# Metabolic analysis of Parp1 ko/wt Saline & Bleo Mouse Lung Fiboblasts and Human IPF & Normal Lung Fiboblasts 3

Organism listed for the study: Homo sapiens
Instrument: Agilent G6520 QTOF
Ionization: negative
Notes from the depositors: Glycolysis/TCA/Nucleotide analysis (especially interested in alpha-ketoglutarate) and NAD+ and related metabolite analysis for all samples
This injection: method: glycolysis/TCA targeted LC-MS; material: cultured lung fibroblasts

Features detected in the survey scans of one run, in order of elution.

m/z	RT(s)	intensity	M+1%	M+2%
1063.017	682	6.6e2	-	-
1046.006	682	5.0e2	-	-
380.998	682	4.7e2	-	-
939.996	683	7.8e2	-	-
174.991	683	6.4e2	-	-
142.019	683	6.3e2	-	-
332.919	683	6.1e2	-	-
312.908	684	8.0e2	-	-
305.018	684	7.6e2	-	-
968.998	684	5.9e2	-	-
174.953	684	4.8e2	-	-
159.842	684	4.7e2	-	-
199.169	685	6.5e2	-	-
1080.009	685	6.4e2	-	-
241.215	686	1.0e3	-	-
136.891	686	7.2e2	-	-
223.022	689	7.5e2	-	-
208.072	689	6.7e2	-	-
435.084	689	6.1e2	-	-
470.251	689	5.9e2	-	-
197.806	690	6.8e2	-	-
417.068	690	6.0e2	-	-
1034.989	690	5.5e2	-	-
325.016	691	6.9e2	-	-
129.091	692	6.4e2	-	-
279.232	692	5.3e2	-	-
159.844	693	4.9e2	-	-
174.989	695	5.9e2	-	-
194.905	695	5.6e2	-	-
1007.994	695	5.5e2	-	-
195.032	695	5.3e2	-	-
171.099	696	5.8e2	-	-
1080.007	698	6.7e2	-	-
171.101	699	6.8e2	-	-
174.954	699	6.0e2	-	-
121.031	703	1.0e3	-	-
269.249	703	5.8e2	-	-
199.803	703	5.1e2	-	-
271.157	704	6.9e2	-	-
693.966	704	5.6e2	-	-
330.915	706	1.1e3	-	-
142.018	706	5.2e2	-	-
417.068	706	4.6e2	-	-
115.040	707	5.1e2	-	-
312.907	708	9.4e2	-	-
968.998	708	4.6e2	-	-
305.021	709	7.0e2	-	-
253.214	709	6.8e2	-	-
339.028	710	5.5e2	-	-
159.845	710	5.0e2	-	-
209.065	710	4.9e2	-	-
121.028	711	9.3e2	-	-
250.037	711	5.8e2	-	-
199.167	711	5.4e2	-	-
984.004	712	1.0e3	-	-
299.004	712	9.8e2	-	-
332.913	712	5.8e2	-	-
1063.025	712	5.6e2	-	-
249.972	712	4.8e2	-	-
263.053	714	8.0e2	-	-
958.238	714	6.7e2	-	-
195.808	715	7.8e2	-	-
208.069	715	6.7e2	-	-
163.024	716	1.0e3	-	-
305.016	716	8.4e2	-	-
235.178	716	7.6e2	-	-
174.956	716	6.0e2	-	-
271.158	716	5.1e2	-	-
785.970	717	7.3e2	-	-
884.007	717	4.9e2	-	-
241.217	718	1.0e3	-	-
176.982	718	8.6e2	-	-
882.022	719	6.3e2	-	-
171.101	719	6.0e2	-	-
1046.004	719	5.7e2	-	-
250.978	721	5.0e2	-	-
227.200	722	9.5e2	-	-
209.931	722	5.8e2	-	-
1005.970	723	9.8e2	-	-
305.022	723	9.8e2	-	-
940.000	723	7.4e2	-	-
1063.017	723	7.2e2	-	-
269.246	723	4.9e2	-	-
1007.990	724	6.8e2	-	-
187.096	725	4.7e2	-	-
325.016	728	6.2e2	-	-
192.957	728	6.1e2	-	-
279.229	728	5.4e2	-	-
856.979	729	7.9e2	-	-
785.978	729	5.0e2	-	-
250.980	729	4.8e2	-	-
882.029	729	4.7e2	-	-
276.935	733	4.9e2	-	-
417.072	733	4.7e2	-	-
253.216	734	8.6e2	-	-
129.090	734	6.0e2	-	-
250.038	734	4.7e2	-	-
387.021	735	5.2e2	-	-
709.941	735	4.9e2	-	-
195.809	738	6.2e2	-	-
